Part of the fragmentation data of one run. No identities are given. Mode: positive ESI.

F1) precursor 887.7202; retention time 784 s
- 86.0972, 184
- 104.1077, 34
- 125.0002, 90
- 184.0738, 999
- 185.0773, 37
- 786.6011, 124
- 787.5970, 46

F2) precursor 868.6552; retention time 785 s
- 86.0972, 154
- 125.0003, 86
- 184.0738, 999
- 185.0774, 33
- 810.6024, 167
- 811.6056, 49

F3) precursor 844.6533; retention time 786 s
- 60.0817, 30
- 86.0972, 149
- 125.0003, 82
- 184.0737, 999
- 185.0773, 24
- 786.6027, 147
- 787.6068, 52

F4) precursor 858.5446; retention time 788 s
- 60.0817, 33
- 86.0972, 215
- 125.0003, 105
- 146.9821, 55
- 184.0738, 999
- 185.0775, 39

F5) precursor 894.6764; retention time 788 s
- 86.0972, 182
- 125.0003, 86
- 184.0738, 999
- 185.0773, 33
- 836.6177, 157
- 837.6215, 66

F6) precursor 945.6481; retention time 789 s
- 86.0972, 174
- 125.0003, 110
- 184.0738, 999
- 185.0771, 30

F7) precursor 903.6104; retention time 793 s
- 71.0737, 28
- 86.0972, 231
- 91.9318, 44
- 104.1077, 40
- 125.0003, 127
- 146.9822, 68
- 184.0738, 999
- 185.0770, 39
- 786.5993, 27
- 834.6011, 49
- 835.6021, 52
- 885.6010, 96
- 886.6035, 31
- 903.6158, 33

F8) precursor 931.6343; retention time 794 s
- 86.0972, 194
- 104.1075, 36
- 125.0003, 123
- 184.0738, 999
- 185.0781, 39
- 873.6454, 27
- 913.6413, 41
- 914.6277, 28
- 931.6475, 39

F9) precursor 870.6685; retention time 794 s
- 86.0972, 157
- 125.0002, 79
- 184.0737, 999
- 185.0773, 37
- 812.6171, 159
- 813.6204, 54

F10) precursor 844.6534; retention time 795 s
- 60.0817, 29
- 86.0972, 153
- 125.0003, 79
- 184.0737, 999
- 185.0775, 29
- 786.6020, 167
- 787.6048, 45

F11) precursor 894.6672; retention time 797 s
- 86.0972, 184
- 125.0002, 94
- 184.0737, 999
- 185.0771, 33
- 836.6172, 156
- 837.6208, 65

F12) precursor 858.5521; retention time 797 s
- 60.0817, 38
- 86.0972, 232
- 125.0003, 106
- 146.9821, 81
- 184.0738, 999
- 185.0774, 38
- 675.5316, 33
- 799.5207, 22

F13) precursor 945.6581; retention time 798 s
- 86.0972, 161
- 125.0003, 105
- 146.9821, 29
- 184.0739, 999
- 185.0773, 43
- 236.2385, 26
- 264.2695, 28
- 808.5839, 26
- 945.6714, 67

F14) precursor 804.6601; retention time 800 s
- 60.0817, 33
- 86.0972, 174
- 125.0003, 82
- 146.9821, 33
- 184.0738, 999
- 185.0777, 51
- 746.6074, 106
- 747.6115, 36

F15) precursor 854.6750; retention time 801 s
- 60.0817, 30
- 86.0972, 155
- 125.0003, 76
- 184.0738, 999
- 185.0774, 27
- 796.6228, 128
- 797.6272, 47

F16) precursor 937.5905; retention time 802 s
- 71.0737, 23
- 86.0972, 198
- 125.0003, 109
- 184.0739, 999
- 185.0777, 88
- 937.6008, 57

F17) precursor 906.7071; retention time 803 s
- 86.0972, 179
- 88.1129, 33
- 104.1076, 22
- 125.0003, 106
- 184.0738, 999
- 185.0776, 38
- 848.6530, 133
- 849.6588, 53
- 889.5544, 27

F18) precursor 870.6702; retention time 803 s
- 86.0973, 161
- 125.0003, 82
- 184.0739, 999
- 185.0773, 40
- 812.6180, 161
- 813.6218, 61

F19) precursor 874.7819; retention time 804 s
- 86.0972, 218
- 91.9322, 30
- 125.0004, 118
- 184.0739, 999
- 185.0776, 90

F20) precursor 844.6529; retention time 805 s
- 60.0817, 29
- 86.0972, 160
- 125.0002, 78
- 184.0738, 999
- 185.0775, 33
- 786.6027, 142
- 787.6056, 47

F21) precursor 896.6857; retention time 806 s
- 86.0972, 164
- 125.0003, 93
- 184.0738, 999
- 185.0776, 37
- 838.6337, 160
- 839.6371, 68

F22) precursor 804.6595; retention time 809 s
- 60.0817, 30
- 86.0972, 177
- 125.0004, 78
- 184.0739, 999
- 185.0776, 39
- 746.6075, 137
- 747.6086, 45

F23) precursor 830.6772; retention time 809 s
- 59.0613, 37
- 60.0817, 33
- 86.0972, 170
- 125.0003, 85
- 184.0738, 999
- 185.0773, 45
- 772.6232, 105
- 773.6257, 43

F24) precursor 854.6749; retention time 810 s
- 60.0817, 33
- 86.0972, 158
- 125.0004, 84
- 184.0738, 999
- 185.0775, 32
- 796.6232, 137
- 797.6259, 44

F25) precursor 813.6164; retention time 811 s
- 60.0817, 33
- 86.0972, 185
- 87.1005, 24
- 125.0003, 114
- 184.0738, 999
- 185.0774, 136
- 186.0784, 24

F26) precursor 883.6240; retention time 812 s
- 86.0972, 158
- 125.0003, 104
- 184.0738, 999
- 185.0775, 46
- 883.6270, 29

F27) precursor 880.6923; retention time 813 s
- 86.0973, 173
- 88.1127, 25
- 91.9321, 26
- 104.1076, 20
- 125.0003, 82
- 146.9822, 20
- 184.0739, 999
- 185.0778, 45
- 822.6401, 110
- 823.6420, 40

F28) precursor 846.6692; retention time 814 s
- 60.0818, 29
- 86.0972, 131
- 125.0003, 73
- 184.0738, 999
- 185.0776, 39
- 788.6187, 146
- 789.6201, 50

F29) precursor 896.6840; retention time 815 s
- 86.0972, 175
- 125.0003, 90
- 184.0738, 999
- 185.0774, 39
- 838.6331, 144
- 839.6364, 53

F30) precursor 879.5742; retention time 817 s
- 86.0973, 200
- 88.1127, 26
- 95.0863, 27
- 125.0002, 76
- 146.9821, 103
- 184.0739, 999
- 185.0775, 41
- 810.5966, 61
- 811.6008, 56
- 822.6390, 78

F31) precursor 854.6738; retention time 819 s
- 60.0817, 32
- 86.0972, 183
- 88.1128, 26
- 104.1075, 22
- 125.0003, 95
- 184.0739, 999
- 185.0778, 40
- 796.6238, 127
- 797.6283, 42

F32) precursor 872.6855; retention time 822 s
- 86.0972, 164
- 125.0003, 86
- 184.0738, 999
- 185.0775, 46
- 814.6339, 142
- 815.6349, 43

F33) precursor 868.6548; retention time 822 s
- 86.0972, 162
- 125.0004, 83
- 184.0738, 999
- 185.0776, 31
- 810.6016, 104
- 811.6343, 26

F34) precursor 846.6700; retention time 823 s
- 60.0817, 28
- 86.0972, 144
- 125.0002, 75
- 184.0738, 999
- 185.0775, 41
- 788.6179, 135
- 789.6220, 55

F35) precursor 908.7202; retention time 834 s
- 86.0972, 170
- 88.1128, 20
- 125.0002, 88
- 184.0737, 999
- 185.0774, 39
- 367.3364, 26
- 850.6687, 155
- 851.6712, 56

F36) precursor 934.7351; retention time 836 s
- 86.0972, 196
- 104.1077, 34
- 125.0003, 109
- 184.0738, 999
- 185.0774, 33
- 876.6863, 144
- 877.6887, 54
- 917.5875, 48

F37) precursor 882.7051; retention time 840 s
- 86.0972, 154
- 104.1080, 26
- 125.0003, 85
- 184.0738, 999
- 185.0775, 30
- 824.6538, 149
- 825.6573, 55

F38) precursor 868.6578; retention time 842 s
- 86.0972, 180
- 104.1077, 22
- 125.0003, 101
- 184.0738, 999
- 185.0775, 44
- 810.6014, 107
- 811.6031, 39

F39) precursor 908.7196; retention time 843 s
- 86.0972, 158
- 88.1128, 21
- 104.1075, 24
- 125.0004, 93
- 184.0739, 999
- 185.0778, 43
- 850.6707, 173
- 851.6786, 68

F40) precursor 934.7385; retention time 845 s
- 86.0972, 186
- 104.1076, 31
- 125.0002, 108
- 184.0738, 999
- 185.0774, 24
- 876.6858, 170
- 877.6893, 65
- 917.5857, 50

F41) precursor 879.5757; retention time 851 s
- 71.0738, 23
- 86.0972, 199
- 125.0002, 103
- 184.0738, 999
- 185.0775, 104
- 186.0789, 26

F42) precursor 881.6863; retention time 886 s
- 86.0972, 180
- 88.1128, 36
- 104.1078, 21
- 125.0003, 120
- 184.0739, 999
- 185.0776, 67
- 367.3350, 22
- 399.3627, 24

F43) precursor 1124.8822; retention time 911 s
- 86.0972, 171
- 98.9849, 20
- 125.0003, 109
- 184.0738, 999
- 185.0776, 28
- 544.3411, 194
- 545.3451, 37
- 766.5755, 116
- 767.5796, 41

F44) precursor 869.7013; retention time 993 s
- 86.0972, 174
- 88.1131, 37
- 91.9302, 338
- 125.0002, 80
- 137.1230, 36
- 184.0739, 999
- 215.0610, 35
- 366.1659, 40
- 399.2436, 36
- 399.3613, 49
- 605.8433, 37
- 850.6613, 42
- 851.6662, 47
- 869.6978, 432

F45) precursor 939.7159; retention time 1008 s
- 67.0550, 22
- 80.9487, 999
- 81.0707, 22
- 91.9319, 61
- 95.0864, 42
- 264.2696, 46
- 599.5048, 24
- 881.7574, 682
- 882.7609, 310
- 939.7083, 75

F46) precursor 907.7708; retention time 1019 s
- 67.0553, 48
- 85.1016, 50
- 88.1126, 75
- 91.9318, 76
- 95.0861, 62
- 109.1013, 74
- 184.0743, 69
- 604.5438, 55
- 625.5165, 52
- 627.6565, 48
- 842.8850, 55
- 854.7491, 53
- 858.9411, 52
- 907.7729, 999

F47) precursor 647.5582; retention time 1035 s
- 59.0612, 82
- 59.9276, 33
- 68.9802, 35
- 91.9267, 59
- 91.9319, 267
- 119.0094, 35
- 188.8411, 35
- 647.5641, 999

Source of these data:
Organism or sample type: Homo sapiens
MS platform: Q-Exactive
Preparation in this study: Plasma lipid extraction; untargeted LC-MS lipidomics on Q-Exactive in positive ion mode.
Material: plasma
Clinical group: early-stage lung cancer
Method: positive mode LC-MS, Q-Exactive
Data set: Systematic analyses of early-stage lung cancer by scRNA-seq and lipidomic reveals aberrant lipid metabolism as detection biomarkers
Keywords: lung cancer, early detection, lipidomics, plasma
